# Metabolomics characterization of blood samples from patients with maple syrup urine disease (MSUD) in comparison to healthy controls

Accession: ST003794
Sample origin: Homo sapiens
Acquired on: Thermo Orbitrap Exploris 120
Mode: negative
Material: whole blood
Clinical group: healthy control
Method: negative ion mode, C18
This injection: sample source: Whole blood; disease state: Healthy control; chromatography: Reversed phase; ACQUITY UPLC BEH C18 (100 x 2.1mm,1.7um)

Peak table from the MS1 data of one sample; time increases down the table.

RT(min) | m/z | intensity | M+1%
0.03 | 158.9394 | 4.4e5 | -
0.03 | 89.0244 | 2.4e5 | -
0.04 | 220.9602 | 3.9e5 | -
0.07 | 158.9392 | 5.4e5 | -
0.07 | 216.8538 | 5.3e5 | -
0.07 | 117.9287 | 3.2e5 | -
0.07 | 100.9336 | 3.1e5 | -
0.07 | 176.9501 | 1.4e5 | -
0.09 | 176.9703 | 1.6e5 | -
0.10 | 159.9392 | 1.9e5 | -
0.10 | 89.0244 | 2.8e5 | -
0.10 | 175.9525 | 5.8e4 | -
0.11 | 158.9394 | 4.8e5 | -
0.11 | 120.0316 | 3.2e5 | -
0.11 | 176.9501 | 1.5e5 | -
0.13 | 117.9287 | 2.8e5 | -
0.14 | 120.0316 | 3.4e5 | -
0.14 | 112.9856 | 7.8e4 | -
0.15 | 160.9355 | 5.5e5 | -
0.15 | 176.9703 | 1.8e5 | -
0.16 | 78.9189 | 7.8e5 | -
0.16 | 75.0088 | 1.5e5 | -
0.17 | 160.9355 | 5.4e5 | -
0.17 | 120.0316 | 3.4e5 | -
0.21 | 141.0170 | 5.1e5 | -
0.21 | 120.0316 | 3.5e5 | -
0.21 | 117.9287 | 3.4e5 | -
0.21 | 176.9501 | 1.5e5 | -
0.21 | 121.0156 | 8.7e4 | -
0.24 | 100.9336 | 3.0e5 | -
0.24 | 160.0377 | 1.9e5 | -
0.24 | 176.9703 | 1.7e5 | -
0.24 | 160.9388 | 5.3e4 | -
0.25 | 93.0207 | 1.8e5 | -
0.26 | 141.0170 | 4.7e5 | -
0.26 | 127.0013 | 2.3e5 | -
0.26 | 160.9388 | 5.8e4 | -
0.26 | 120.0316 | 3.6e5 | -
0.29 | 174.9547 | 3.8e5 | -
0.29 | 93.0207 | 1.8e5 | 4
0.29 | 161.0456 | 1.3e5 | -
0.29 | 207.9424 | 1.1e5 | -
0.29 | 160.0377 | 1.9e5 | -
0.29 | 89.0244 | 2.6e5 | -
0.30 | 121.0156 | 9.9e4 | -
0.30 | 141.0169 | 4.7e5 | -
0.30 | 160.9388 | 5.5e4 | -
0.31 | 176.9703 | 1.8e5 | -
0.32 | 100.9336 | 2.8e5 | -
0.32 | 75.0088 | 1.7e5 | -
0.32 | 160.0377 | 1.9e5 | -
0.32 | 235.9659 | 4.5e4 | -
0.34 | 141.0169 | 4.9e5 | -
0.34 | 166.9937 | 1.4e5 | -
0.34 | 117.9287 | 3.4e5 | -
0.34 | 93.0207 | 1.9e5 | -
0.34 | 114.9341 | 1.5e5 | -
0.34 | 176.9501 | 1.4e5 | -
0.34 | 235.9675 | 5.5e4 | -
0.34 | 160.9388 | 5.3e4 | -
0.35 | 100.9336 | 3.0e5 | -
0.36 | 141.0169 | 7.7e5 | -
0.37 | 220.9602 | 4.5e5 | -
0.37 | 121.0156 | 1.0e5 | -
0.37 | 178.9658 | 7.8e4 | -
0.38 | 176.9703 | 1.7e5 | -
0.38 | 130.9649 | 8.2e4 | -
0.38 | 100.9336 | 2.7e5 | -
0.38 | 166.9937 | 1.6e5 | -
0.38 | 144.9235 | 1.2e5 | -
0.39 | 176.9703 | 1.8e5 | -
0.40 | 174.9547 | 3.8e5 | -
0.40 | 176.9501 | 1.5e5 | -
0.40 | 160.9388 | 6.0e4 | -
0.41 | 160.9359 | 3.0e5 | -
0.41 | 321.8697 | 6.6e5 | -
0.41 | 217.8539 | 5.8e5 | 5
0.41 | 214.8594 | 2.7e5 | -
0.41 | 381.8906 | 1.9e5 | -
0.41 | 587.8289 | 1.6e5 | -
0.41 | 194.9059 | 1.5e5 | -
0.41 | 218.8520 | 1.3e5 | -
0.41 | 661.8661 | 1.1e5 | -
0.41 | 316.7791 | 9.9e4 | -
0.42 | 446.7921 | 3.4e5 | -
0.42 | 419.9876 | 2.7e5 | -
0.42 | 395.9062 | 1.5e5 | -
0.42 | 520.8288 | 7.6e4 | -
0.42 | 188.9717 | 7.4e4 | -
0.42 | 330.4292 | 7.2e4 | -
0.42 | 320.0624 | 6.7e5 | 13
0.42 | 320.8718 | 5.6e5 | -
0.42 | 225.1245 | 4.1e5 | -
0.42 | 302.0519 | 2.6e5 | -
0.42 | 420.9036 | 2.0e5 | -
0.42 | 322.8674 | 1.9e5 | -
0.42 | 66.0098 | 1.9e5 | -
0.42 | 586.0220 | 1.9e5 | -
0.42 | 463.9420 | 1.3e5 | -
0.42 | 586.8312 | 1.3e5 | -
0.42 | 91.2198 | 9.8e4 | -
0.42 | 468.9247 | 8.2e4 | -
0.42 | 626.9301 | 4.9e4 | -
0.42 | 391.0087 | 6.4e5 | 12
0.42 | 326.9216 | 6.3e5 | 12
0.42 | 380.8929 | 4.5e5 | -
0.42 | 286.9341 | 3.9e5 | -
0.42 | 160.0377 | 2.9e5 | -
0.42 | 394.9085 | 2.6e5 | -
0.42 | 382.8881 | 1.9e5 | -
0.42 | 292.9117 | 1.6e5 | 59
0.42 | 436.9196 | 1.6e5 | -
0.42 | 178.8847 | 1.5e5 | -
0.42 | 344.8722 | 1.4e5 | -
0.42 | 270.9861 | 1.4e5 | -
0.42 | 396.9040 | 1.3e5 | -
0.42 | 660.8679 | 1.1e5 | -
0.42 | 512.9005 | 9.8e4 | -
0.42 | 485.6636 | 8.7e4 | -
0.42 | 642.8953 | 7.5e4 | -
0.42 | 552.8934 | 7.0e4 | -
0.42 | 199.0014 | 5.4e4 | -
0.42 | 408.9035 | 5.3e4 | -
0.43 | 246.9415 | 6.2e5 | -
0.43 | 432.9345 | 6.2e5 | -
0.43 | 120.0316 | 5.3e5 | -
0.43 | 159.9393 | 4.1e5 | 10
0.43 | 78.9582 | 3.6e5 | -
0.43 | 66.2382 | 3.1e5 | -
0.43 | 374.9426 | 3.0e5 | -
0.43 | 492.9558 | 2.5e5 | -
0.43 | 344.9183 | 2.4e5 | -
0.43 | 459.0659 | 2.3e5 | -
0.43 | 156.9447 | 2.1e5 | -
0.43 | 67.2167 | 1.6e5 | -
0.43 | 540.9769 | 1.4e5 | -
0.43 | 289.0677 | 1.1e5 | -
0.43 | 278.9679 | 1.0e5 | -
0.43 | 161.0217 | 1.0e5 | -
0.43 | 796.8708 | 9.8e4 | -
0.43 | 205.0353 | 9.0e4 | -
0.43 | 669.0266 | 8.9e4 | -
0.43 | 288.9968 | 8.7e4 | -
0.43 | 66.2375 | 8.2e4 | -
0.43 | 454.9296 | 5.4e4 | -
0.43 | 687.9970 | 7.6e5 | 28
0.43 | 557.0428 | 5.9e5 | 14
0.43 | 678.9849 | 5.4e5 | 16
0.43 | 111.0088 | 2.6e5 | -
0.43 | 285.9108 | 2.4e5 | -
0.43 | 304.0788 | 2.3e5 | -
0.43 | 211.0013 | 2.3e5 | -
0.43 | 422.0876 | 2.3e5 | -
0.43 | 594.9898 | 2.2e5 | -
0.43 | 574.9378 | 2.0e5 | -
0.43 | 267.9004 | 1.8e5 | -
0.43 | 879.9197 | 1.7e5 | -
0.43 | 84.7475 | 1.3e5 | -
0.43 | 634.9588 | 1.3e5 | -
0.43 | 953.9567 | 1.2e5 | -
0.43 | 329.9305 | 1.2e5 | -
0.43 | 331.0349 | 1.1e5 | -
0.43 | 112.0153 | 9.6e4 | -
0.43 | 290.9449 | 9.3e4 | -
0.43 | 168.9793 | 9.1e4 | -
0.43 | 396.9943 | 8.9e4 | -
0.43 | 379.0503 | 8.3e4 | -
0.43 | 122.9854 | 7.9e4 | -
0.43 | 418.0298 | 7.1e4 | -
0.43 | 148.9646 | 6.5e4 | -
0.43 | 82.0285 | 5.7e4 | -
0.43 | 68.2181 | 5.4e4 | -
0.44 | 612.9626 | 5.2e5 | -
0.44 | 196.8854 | 4.7e5 | -
0.44 | 345.0028 | 4.5e5 | 10
0.44 | 686.9995 | 3.8e5 | -
0.44 | 380.0154 | 3.0e5 | -
0.44 | 631.0796 | 2.7e5 | -
0.44 | 324.9637 | 2.4e5 | -
0.44 | 477.0766 | 2.1e5 | -
0.44 | 372.9847 | 2.1e5 | -
0.44 | 524.9821 | 1.8e5 | -
0.44 | 360.9708 | 1.7e5 | -
0.44 | 457.6029 | 1.6e5 | -
0.44 | 697.0094 | 1.5e5 | 30
0.44 | 319.0072 | 1.4e5 | -
0.44 | 472.9741 | 1.3e5 | -
0.44 | 176.9264 | 1.2e5 | -
0.44 | 121.0295 | 9.3e4 | -
0.44 | 333.0234 | 9.0e4 | -
0.44 | 214.9289 | 8.6e4 | -
0.44 | 678.0391 | 7.4e4 | -
0.44 | 648.9742 | 7.0e4 | -
0.44 | 610.9616 | 6.0e4 | -
0.44 | 211.9874 | 5.6e4 | -
0.44 | 204.9907 | 5.0e4 | -
0.44 | 232.9395 | 6.2e5 | -
0.44 | 436.9563 | 6.1e5 | -
0.44 | 215.9367 | 4.4e5 | -
0.44 | 88.9880 | 4.2e5 | -
